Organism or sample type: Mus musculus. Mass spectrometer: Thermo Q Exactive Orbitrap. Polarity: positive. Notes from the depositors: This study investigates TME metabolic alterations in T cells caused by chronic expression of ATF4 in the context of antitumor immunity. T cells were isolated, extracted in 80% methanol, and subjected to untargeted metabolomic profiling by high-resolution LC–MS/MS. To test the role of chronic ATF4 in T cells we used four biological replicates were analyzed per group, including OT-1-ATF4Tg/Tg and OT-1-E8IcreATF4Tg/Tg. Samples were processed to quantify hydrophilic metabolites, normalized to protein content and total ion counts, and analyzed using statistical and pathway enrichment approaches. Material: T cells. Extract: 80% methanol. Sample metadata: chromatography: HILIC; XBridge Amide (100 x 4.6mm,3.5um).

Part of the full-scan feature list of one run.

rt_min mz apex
7.99 169.133 6.5e4
7.99 227.081 3.2e4
8.02 287.232 5.5e4
8.02 189.159 4.8e4
8.02 157.170 3.3e4
8.04 158.117 4.2e5
8.04 257.222 2.5e5
8.04 186.162 2.3e5
8.04 123.117 1.5e5
8.04 243.218 1.0e5
8.04 405.298 9.2e4
8.04 146.117 8.2e4
8.04 212.149 7.3e4
8.04 309.228 6.7e4
8.04 168.138 6.2e4
8.04 352.282 5.8e4
8.04 77.071 4.9e4
8.04 316.259 4.7e4
8.04 236.139 3.5e4
8.04 165.113 3.4e4
8.04 326.206 2.4e4
8.07 560.416 2.3e5
8.07 152.054 1.3e5
8.07 157.133 7.2e4
8.07 200.176 4.3e4
8.07 216.159 3.7e4
8.07 85.084 3.7e4
8.07 152.118 3.7e4
8.07 178.134 3.4e4
8.07 111.092 3.3e4
8.07 153.138 3.1e4
8.10 176.164 4.0e5
8.10 132.118 1.4e5
8.10 152.107 5.3e4
8.10 216.170 4.8e4
8.10 170.854 4.7e4
8.10 104.053 4.0e4
8.10 182.117 2.8e4
8.10 96.928 2.7e4
8.10 134.071 2.4e4
